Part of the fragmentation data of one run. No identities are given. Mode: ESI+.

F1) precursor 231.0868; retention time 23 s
100.075: 9
116.072: 10
132.102: 12
171.079: 9
186.115: 12
196.063: 13
207.022: 12
213.017: 8
215.105: 9
231.086: 100

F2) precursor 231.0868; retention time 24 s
86.097: 15
88.039: 10
114.066: 14
116.069: 11
132.102: 15
171.076: 9
189.015: 9
196.062: 11
207.024: 10
231.083: 100

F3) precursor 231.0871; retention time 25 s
125.072: 8
132.106: 9
140.007: 9
171.083: 10
193.004: 7
196.066: 13
204.042: 8
207.022: 8
213.026: 8
231.088: 100

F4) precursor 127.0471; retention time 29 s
84.084: 6
84.960: 19
98.060: 6
102.970: 12
108.044: 9
109.031: 7
110.009: 8
116.975: 7
122.017: 8
127.048: 100

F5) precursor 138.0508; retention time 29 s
85.059: 12
94.029: 11
99.003: 11
110.979: 9
112.040: 11
119.013: 13
119.037: 13
128.988: 11
134.994: 16
138.049: 100

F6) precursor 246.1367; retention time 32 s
84.044: 26
86.097: 35
113.037: 39
116.072: 36
174.994: 22
183.107: 28
200.061: 21
227.105: 38
229.123: 35
246.137: 100

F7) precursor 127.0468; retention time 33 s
84.960: 18
95.041: 7
97.902: 11
99.004: 9
102.970: 16
108.012: 9
109.040: 6
127.049: 100

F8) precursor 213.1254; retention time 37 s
84.958: 9
116.965: 11
125.987: 13
132.101: 14
148.079: 11
159.001: 11
162.014: 17
195.121: 20
210.795: 13
213.125: 100

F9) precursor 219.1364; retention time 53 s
88.037: 9
125.983: 11
127.043: 9
135.033: 12
151.076: 16
172.104: 10
172.141: 15
177.003: 11
196.044: 11
219.139: 100

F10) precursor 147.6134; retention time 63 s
83.048: 8
84.079: 9
103.052: 9
107.049: 100
108.053: 8
120.081: 9
121.064: 20
129.165: 5
131.046: 19
139.100: 47

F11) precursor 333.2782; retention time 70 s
120.082: 60
130.053: 15
166.087: 81
176.038: 15
229.115: 13
260.023: 21
261.148: 19
299.022: 13
331.260: 78
333.279: 100

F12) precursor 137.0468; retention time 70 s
93.055: 5
97.027: 8
102.969: 7
109.067: 6
119.050: 6
120.045: 5
121.000: 9
124.012: 8
131.004: 6
137.049: 100

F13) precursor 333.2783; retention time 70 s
120.081: 68
149.058: 15
166.089: 79
167.091: 14
173.131: 16
240.245: 13
289.251: 16
297.076: 17
331.262: 68
333.278: 100

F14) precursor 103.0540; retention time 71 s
84.082: 8
95.048: 6
103.054: 100

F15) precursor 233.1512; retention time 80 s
110.074: 11
133.054: 9
162.964: 10
187.148: 17
190.140: 11
209.956: 11
215.143: 15
216.163: 12
223.007: 10
233.151: 100

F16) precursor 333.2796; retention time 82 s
84.070: 18
95.086: 16
142.035: 16
166.098: 16
167.092: 14
173.093: 15
202.080: 18
229.118: 24
331.261: 100
333.277: 80

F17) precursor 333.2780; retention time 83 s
148.061: 16
157.067: 21
173.130: 17
201.124: 29
238.045: 18
269.087: 16
272.111: 17
289.256: 25
311.023: 17
331.264: 100

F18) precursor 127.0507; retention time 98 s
84.041: 12
84.958: 17
109.040: 7
110.024: 11
115.948: 8
118.963: 7
127.049: 100

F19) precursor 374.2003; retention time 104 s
86.097: 63
129.105: 65
130.087: 41
147.112: 66
185.167: 71
213.161: 76
243.111: 49
372.184: 76
372.237: 45
374.196: 100

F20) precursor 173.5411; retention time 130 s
100.085: 10
101.021: 11
114.967: 11
128.958: 18
136.067: 13
139.008: 12
148.043: 44
155.110: 13
161.014: 100
162.033: 51

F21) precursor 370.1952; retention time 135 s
86.095: 19
110.070: 33
129.105: 20
136.077: 69
147.115: 20
158.097: 26
251.140: 25
368.200: 67
368.688: 23
370.199: 100

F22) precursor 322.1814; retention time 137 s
86.096: 100
104.053: 48
129.102: 47
143.121: 48
181.098: 61
230.145: 47
304.177: 36
320.110: 31
320.165: 47
322.180: 64

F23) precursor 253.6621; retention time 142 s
86.098: 13
120.081: 100
121.086: 12
136.066: 14
136.093: 13
191.115: 13
219.139: 10
221.167: 11
252.115: 18
252.148: 14

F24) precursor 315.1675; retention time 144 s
86.096: 71
114.067: 100
120.081: 39
236.095: 94
253.119: 60
254.125: 36
277.126: 34
278.105: 81
313.146: 48
315.171: 84

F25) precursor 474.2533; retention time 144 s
84.044: 22
86.096: 32
129.103: 28
158.095: 22
343.179: 24
373.706: 29
427.750: 21
471.222: 27
472.257: 45
474.252: 100

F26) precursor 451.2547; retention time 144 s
86.097: 89
129.103: 59
136.078: 41
147.114: 39
157.134: 50
185.127: 48
186.088: 31
449.195: 42
449.222: 50
451.255: 100

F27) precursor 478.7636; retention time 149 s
86.095: 8
146.061: 64
174.056: 29
192.067: 100
193.069: 10
435.250: 9
476.231: 10
477.186: 9
477.260: 10
478.766: 62

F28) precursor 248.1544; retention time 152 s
112.113: 6
113.071: 5
119.049: 6
155.119: 24
225.092: 77
226.097: 11
227.148: 5
229.205: 26
230.209: 4
248.154: 100

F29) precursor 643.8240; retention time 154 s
214.126: 20
235.084: 18
504.267: 16
640.319: 28
641.192: 22
641.254: 15
641.295: 21
641.815: 28
642.294: 28
643.821: 100

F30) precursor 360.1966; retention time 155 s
86.096: 81
104.054: 35
136.080: 32
156.081: 33
195.068: 36
229.156: 100
245.131: 43
342.230: 41
358.148: 33
358.225: 34

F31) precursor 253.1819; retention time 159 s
119.071: 26
120.079: 49
177.027: 26
182.083: 25
193.124: 25
195.137: 24
206.083: 46
223.161: 27
235.169: 100
253.185: 50

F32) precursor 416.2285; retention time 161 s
120.082: 18
123.119: 22
130.066: 13
202.112: 31
215.140: 17
255.068: 30
307.138: 13
414.204: 13
414.243: 15
416.226: 100

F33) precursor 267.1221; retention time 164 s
86.097: 11
91.056: 12
120.081: 17
147.114: 18
149.135: 14
195.090: 12
220.100: 18
237.156: 13
248.135: 17
267.123: 100

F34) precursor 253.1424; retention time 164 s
120.080: 11
130.090: 7
148.117: 9
149.099: 7
202.114: 8
206.073: 7
234.140: 9
237.168: 9
251.143: 11
253.142: 100

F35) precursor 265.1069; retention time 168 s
86.096: 8
120.082: 9
159.070: 5
196.127: 6
220.101: 9
236.822: 5
242.294: 6
248.082: 7
249.096: 5
265.107: 100

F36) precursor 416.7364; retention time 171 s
86.095: 100
129.101: 26
173.128: 30
186.126: 33
197.125: 30
201.127: 32
407.747: 43
414.212: 32
415.195: 29
416.740: 83

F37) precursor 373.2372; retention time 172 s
86.097: 19
128.070: 15
224.129: 16
243.149: 19
308.203: 16
309.211: 16
353.210: 52
355.224: 100
371.209: 17
373.241: 34

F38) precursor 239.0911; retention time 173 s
95.088: 7
97.065: 7
149.004: 7
149.067: 7
156.074: 7
184.120: 9
194.100: 10
205.155: 8
209.116: 10
239.091: 100

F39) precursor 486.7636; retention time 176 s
86.095: 82
116.072: 58
120.082: 81
147.113: 52
209.095: 48
215.144: 56
272.177: 79
371.250: 47
478.251: 50
486.760: 100

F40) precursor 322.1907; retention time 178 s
86.096: 100
126.091: 49
173.132: 50
229.081: 51
230.130: 52
303.149: 50
307.163: 51
313.680: 52
316.688: 54
320.152: 62

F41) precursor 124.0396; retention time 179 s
99.947: 3
124.039: 100

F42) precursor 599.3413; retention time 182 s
120.081: 87
169.098: 61
181.054: 47
201.125: 46
229.115: 42
282.183: 47
371.230: 55
397.211: 54
510.296: 48
597.299: 100

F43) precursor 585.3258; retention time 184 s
120.082: 14
155.083: 30
198.121: 11
201.123: 20
226.124: 17
311.206: 15
357.214: 100
358.218: 22
454.232: 12
585.321: 39

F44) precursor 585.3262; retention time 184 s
86.097: 16
127.087: 12
155.084: 18
226.120: 25
357.215: 100
358.219: 18
454.231: 18
582.302: 19
583.289: 20
585.323: 87

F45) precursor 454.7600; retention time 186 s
86.096: 39
116.074: 36
120.081: 58
161.094: 49
189.092: 39
207.115: 49
215.105: 36
445.753: 30
452.214: 35
454.761: 100

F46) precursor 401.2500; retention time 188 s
86.095: 46
120.082: 44
171.113: 18
234.148: 16
285.112: 17
299.098: 13
327.714: 13
399.184: 25
399.249: 24
401.246: 100

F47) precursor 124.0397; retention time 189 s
84.044: 3
124.039: 100

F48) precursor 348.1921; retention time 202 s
95.059: 16
136.063: 14
199.115: 19
286.192: 39
287.117: 16
304.061: 15
304.209: 27
330.141: 17
346.196: 53
348.196: 100

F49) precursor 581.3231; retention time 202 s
136.077: 51
147.115: 65
168.098: 53
185.169: 64
209.131: 47
213.165: 100
578.319: 93
578.763: 53
579.274: 77
579.332: 61

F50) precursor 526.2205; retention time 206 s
86.096: 58
301.185: 35
305.196: 28
494.188: 66
495.193: 35
523.185: 28
523.709: 33
524.257: 50
524.306: 40
526.220: 100

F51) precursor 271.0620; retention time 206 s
140.060: 6
143.072: 6
186.038: 7
190.102: 8
197.064: 15
204.146: 6
215.071: 8
253.181: 8
269.153: 7
271.064: 100

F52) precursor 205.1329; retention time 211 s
92.986: 8
109.101: 6
171.034: 6
178.125: 12
179.126: 6
180.040: 6
185.035: 16
194.044: 26
203.049: 24
205.135: 100

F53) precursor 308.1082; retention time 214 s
123.081: 7
125.095: 8
130.066: 100
131.072: 7
148.116: 5
151.115: 6
202.107: 6
250.108: 8
265.248: 7
308.107: 36

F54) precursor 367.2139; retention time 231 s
109.102: 13
248.101: 11
313.111: 10
339.215: 11
347.214: 15
351.079: 11
361.183: 10
365.199: 41
365.279: 12
367.213: 100

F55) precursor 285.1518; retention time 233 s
84.083: 46
107.048: 95
147.083: 71
150.038: 64
159.082: 59
224.046: 57
229.081: 44
242.063: 55
267.139: 58
270.054: 100

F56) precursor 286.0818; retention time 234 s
133.066: 27
197.059: 16
225.054: 21
229.087: 17
242.059: 51
247.144: 12
267.139: 17
270.055: 100
271.058: 25
286.081: 95

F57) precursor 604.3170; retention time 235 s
120.081: 21
206.123: 31
229.154: 21
230.159: 21
245.132: 28
358.152: 20
359.164: 30
466.232: 25
602.314: 22
604.319: 100

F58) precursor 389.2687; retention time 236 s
104.070: 72
121.100: 44
123.119: 41
175.131: 40
183.120: 53
353.254: 100
358.162: 54
371.263: 78
380.218: 55
387.258: 49

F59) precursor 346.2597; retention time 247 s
149.135: 12
151.113: 18
201.123: 13
283.694: 14
291.200: 14
291.218: 14
324.229: 14
331.225: 13
344.184: 12
346.262: 100

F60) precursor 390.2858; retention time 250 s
104.071: 83
135.116: 28
183.121: 20
290.223: 20
311.203: 24
353.244: 35
371.260: 33
371.313: 23
373.275: 38
390.284: 100

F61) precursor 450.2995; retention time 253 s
110.073: 10
131.087: 4
137.062: 4
156.079: 9
314.163: 5
405.291: 5
406.307: 6
431.287: 4
448.274: 7
450.298: 100

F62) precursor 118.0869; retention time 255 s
107.024: 10
118.087: 100

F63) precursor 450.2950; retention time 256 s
110.073: 4
156.076: 7
331.182: 4
404.294: 7
430.226: 3
431.278: 3
432.253: 3
448.223: 4
448.292: 13
450.298: 100

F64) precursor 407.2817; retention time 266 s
173.136: 23
211.152: 26
351.238: 30
353.247: 47
369.247: 26
370.251: 33
371.255: 100
387.245: 62
389.267: 65
405.273: 44

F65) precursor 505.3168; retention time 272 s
187.149: 21
233.157: 18
353.256: 18
371.259: 21
411.257: 33
421.275: 20
502.329: 18
502.372: 22
503.197: 17
503.336: 100

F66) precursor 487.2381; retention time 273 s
159.115: 32
187.153: 33
353.247: 100
354.250: 36
371.262: 79
389.267: 37
407.275: 32
484.234: 40
484.274: 52
485.262: 46

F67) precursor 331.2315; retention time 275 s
93.071: 9
151.078: 12
270.054: 24
287.054: 18
295.224: 13
301.038: 13
302.044: 13
313.212: 11
315.050: 100
316.057: 32

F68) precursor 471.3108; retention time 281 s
157.103: 34
161.131: 51
202.105: 40
303.049: 35
355.265: 53
450.245: 59
453.298: 49
454.310: 36
469.330: 41
471.305: 100

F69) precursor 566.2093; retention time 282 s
427.218: 25
428.220: 12
445.228: 51
446.236: 14
463.237: 11
543.191: 100
544.192: 28
545.196: 9
545.209: 10
563.358: 11

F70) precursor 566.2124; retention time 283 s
427.218: 28
428.214: 17
445.228: 52
446.227: 18
463.236: 19
525.172: 13
543.193: 100
544.207: 22
564.354: 14
564.387: 13

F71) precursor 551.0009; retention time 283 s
86.097: 34
131.083: 33
159.076: 100
177.057: 69
512.308: 34
536.223: 26
548.360: 47
549.166: 26
549.327: 37
549.382: 31

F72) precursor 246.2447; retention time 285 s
97.080: 9
124.085: 8
153.130: 8
171.120: 11
213.090: 10
217.987: 9
220.099: 17
226.101: 11
230.106: 12
246.247: 100

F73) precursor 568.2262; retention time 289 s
411.221: 56
412.223: 16
429.232: 32
447.244: 22
465.252: 14
509.189: 14
527.198: 70
528.202: 15
545.210: 100
546.213: 28

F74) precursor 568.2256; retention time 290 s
393.215: 12
411.222: 37
412.225: 11
429.235: 24
447.244: 21
527.201: 50
528.199: 13
545.210: 100
546.213: 24
547.208: 8

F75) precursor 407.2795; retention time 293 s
335.241: 33
353.248: 92
355.265: 97
369.242: 61
371.263: 100
373.276: 55
387.254: 81
389.270: 84
390.275: 51
405.257: 31

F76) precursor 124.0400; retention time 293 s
123.060: 16
124.040: 100
124.087: 14

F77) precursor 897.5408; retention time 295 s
261.187: 10
355.266: 72
356.268: 18
373.276: 100
374.280: 27
391.289: 9
407.283: 7
799.571: 22
800.574: 15
897.538: 7

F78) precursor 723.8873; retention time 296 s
227.105: 16
229.157: 100
230.162: 22
242.150: 18
341.219: 39
355.255: 16
356.267: 24
454.302: 17
617.366: 33
723.893: 26

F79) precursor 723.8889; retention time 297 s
224.144: 17
229.158: 100
355.274: 39
356.273: 36
373.273: 33
617.368: 59
618.373: 35
720.851: 21
722.375: 19
723.891: 24

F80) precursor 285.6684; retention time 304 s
174.079: 21
206.117: 49
215.121: 28
224.127: 100
233.132: 29
242.136: 69
251.141: 68
260.149: 82
263.151: 40
272.161: 44

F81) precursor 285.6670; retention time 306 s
95.084: 24
206.118: 30
215.122: 56
224.128: 100
233.132: 30
242.139: 42
251.144: 57
260.149: 84
272.157: 55
274.154: 30

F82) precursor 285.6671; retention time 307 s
206.115: 23
215.121: 45
224.127: 100
233.129: 58
242.139: 60
251.144: 49
260.148: 87
272.156: 46
274.160: 24
283.165: 23

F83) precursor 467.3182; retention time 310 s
149.136: 46
355.263: 57
373.262: 35
410.261: 42
419.265: 36
429.229: 44
447.242: 81
457.790: 45
465.256: 87
467.319: 100

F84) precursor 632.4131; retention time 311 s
159.117: 31
189.170: 37
371.218: 36
373.277: 59
447.248: 62
465.254: 39
629.327: 34
630.302: 29
630.581: 29
632.418: 100

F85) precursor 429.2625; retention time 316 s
129.103: 10
199.149: 9
355.270: 18
373.274: 9
409.263: 10
411.288: 11
413.304: 15
427.255: 14
427.285: 9
429.266: 100

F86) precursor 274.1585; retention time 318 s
85.063: 22
176.106: 24
189.058: 19
203.108: 33
224.125: 100
233.123: 21
255.169: 25
263.153: 57
265.783: 18
272.157: 87

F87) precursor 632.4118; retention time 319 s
199.150: 7
355.261: 11
373.283: 8
429.236: 17
447.242: 35
448.242: 8
605.900: 6
614.913: 6
629.328: 6
632.413: 100

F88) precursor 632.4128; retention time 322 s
129.102: 8
236.177: 7
340.152: 7
356.268: 7
391.283: 12
447.242: 33
448.257: 7
465.247: 8
629.369: 15
632.410: 100

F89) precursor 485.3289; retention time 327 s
123.117: 54
161.136: 70
173.135: 88
175.147: 64
201.171: 90
337.258: 56
439.326: 100
469.293: 64
470.303: 57
471.311: 57

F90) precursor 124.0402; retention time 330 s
122.025: 2
124.040: 100

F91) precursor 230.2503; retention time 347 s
169.090: 7
179.145: 9
183.935: 7
184.138: 9
192.183: 9
195.056: 12
205.160: 8
216.785: 4
218.979: 8
230.248: 100

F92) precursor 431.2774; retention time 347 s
133.065: 6
203.133: 5
275.093: 8
373.261: 6
413.312: 6
415.320: 6
417.264: 7
429.252: 7
429.316: 6
431.277: 100

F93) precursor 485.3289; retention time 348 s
133.103: 26
149.136: 21
157.102: 24
159.118: 34
175.155: 26
421.309: 24
439.320: 28
467.324: 36
468.312: 27
485.328: 100

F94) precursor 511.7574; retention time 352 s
109.102: 7
185.018: 8
219.019: 7
279.041: 15
473.329: 8
481.091: 22
491.238: 9
500.249: 100
500.744: 41
501.246: 7

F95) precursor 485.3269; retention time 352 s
124.118: 31
145.103: 62
173.135: 40
203.180: 34
219.142: 33
233.156: 30
403.290: 37
425.319: 36
467.319: 100
483.302: 46

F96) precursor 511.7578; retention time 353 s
133.105: 9
149.133: 9
187.148: 9
279.042: 35
481.086: 34
491.245: 10
500.250: 100
500.749: 44
501.254: 11
509.280: 11

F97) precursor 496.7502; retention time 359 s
107.086: 10
161.134: 14
203.147: 10
249.024: 10
305.018: 10
451.074: 18
476.240: 13
485.240: 100
485.742: 48
486.246: 31

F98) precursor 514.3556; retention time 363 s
383.241: 8
413.237: 11
431.246: 11
449.263: 9
467.267: 6
484.348: 6
485.242: 12
495.269: 12
512.339: 49
514.354: 100

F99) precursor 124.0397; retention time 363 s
84.957: 4
124.040: 100

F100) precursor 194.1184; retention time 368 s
80.048: 9
93.058: 14
107.082: 10
123.115: 10
135.044: 32
173.057: 11
174.983: 13
194.122: 100

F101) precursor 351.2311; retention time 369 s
95.086: 22
123.118: 20
145.103: 20
147.120: 34
233.238: 16
243.211: 16
261.211: 23
279.234: 100
315.206: 18
349.269: 15

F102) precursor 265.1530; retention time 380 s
137.125: 63
147.117: 86
167.034: 53
224.131: 54
233.132: 70
235.114: 58
244.123: 81
244.826: 53
245.137: 49
249.142: 100

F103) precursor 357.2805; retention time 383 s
109.105: 44
133.100: 30
145.102: 100
173.139: 33
215.183: 44
217.197: 30
275.205: 47
309.258: 38
355.185: 33
355.265: 69

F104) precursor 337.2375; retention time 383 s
135.115: 16
177.064: 13
198.089: 13
229.046: 15
232.118: 11
274.162: 14
306.170: 14
321.136: 13
335.219: 47
337.237: 100

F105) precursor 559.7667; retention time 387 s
127.039: 19
175.152: 16
285.242: 14
305.029: 14
451.073: 20
532.270: 14
548.259: 100
548.765: 81
549.267: 18
559.767: 17

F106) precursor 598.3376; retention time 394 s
144.048: 8
162.057: 85
163.058: 17
190.049: 38
208.062: 100
355.268: 43
356.265: 12
562.334: 9
580.333: 8
598.344: 11

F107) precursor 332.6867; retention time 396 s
231.147: 62
240.150: 100
262.148: 40
271.146: 67
279.144: 82
280.148: 66
291.155: 47
321.172: 51
327.652: 40
331.177: 47

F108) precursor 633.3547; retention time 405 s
99.118: 8
130.087: 8
297.127: 8
318.305: 43
472.226: 8
500.308: 8
503.244: 9
606.336: 8
611.298: 8
633.358: 100

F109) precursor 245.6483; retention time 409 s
163.072: 28
178.095: 32
187.151: 43
204.108: 37
207.061: 46
211.149: 82
225.134: 52
234.138: 100
243.137: 31
244.045: 28

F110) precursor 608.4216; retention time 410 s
357.281: 100
358.281: 22
413.239: 33
431.250: 39
432.252: 16
447.243: 13
449.258: 40
450.264: 18
467.269: 23
608.421: 93

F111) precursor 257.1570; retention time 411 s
109.103: 19
147.115: 12
184.097: 13
225.134: 62
233.133: 41
234.139: 100
235.145: 15
243.145: 29
246.148: 92
255.155: 21

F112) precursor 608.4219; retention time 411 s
357.279: 100
358.285: 27
395.223: 13
413.234: 21
431.249: 47
447.239: 14
449.258: 45
467.264: 27
468.276: 14
608.422: 96

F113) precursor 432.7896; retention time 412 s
135.120: 11
357.280: 100
358.281: 18
403.275: 16
412.277: 71
412.774: 22
413.237: 38
421.280: 60
421.781: 27
431.249: 45

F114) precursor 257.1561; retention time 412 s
81.070: 15
109.101: 12
184.096: 19
216.131: 23
225.133: 100
227.133: 12
233.132: 15
234.141: 67
243.145: 29
246.154: 36

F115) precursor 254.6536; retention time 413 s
107.084: 14
109.099: 14
121.101: 14
169.077: 16
197.107: 16
216.131: 19
225.133: 44
234.140: 100
237.144: 15
243.149: 30

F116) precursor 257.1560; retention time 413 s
95.084: 17
207.125: 13
216.132: 13
225.134: 85
233.134: 18
234.140: 100
237.143: 26
243.146: 14
246.148: 62
255.161: 18

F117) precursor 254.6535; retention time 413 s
98.977: 16
121.100: 18
178.099: 15
190.099: 12
197.105: 26
216.131: 13
225.134: 100
234.142: 89
245.138: 19
246.147: 22

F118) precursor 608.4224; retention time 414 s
357.282: 100
358.283: 25
413.236: 29
431.245: 52
449.255: 23
467.266: 24
468.273: 16
599.416: 17
605.487: 27
608.419: 84

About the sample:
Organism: Mus musculus
Mass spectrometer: maXis
Study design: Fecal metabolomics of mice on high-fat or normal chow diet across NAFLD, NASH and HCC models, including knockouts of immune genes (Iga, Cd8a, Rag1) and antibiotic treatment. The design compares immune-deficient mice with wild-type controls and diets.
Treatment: normal chow diet
Extract: ethanol-water (9:1)
Antibiotics: none
Time: 11 months
Strain: C57Bl/6
Method: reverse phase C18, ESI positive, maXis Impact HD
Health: CD8KO
Genotype: Cd8a knockout
Material: feces
Title: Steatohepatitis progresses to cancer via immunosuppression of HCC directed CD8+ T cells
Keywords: Steatohepatitis, cancer, immunosuppression, NASH, NAFLD, HCC
MassIVE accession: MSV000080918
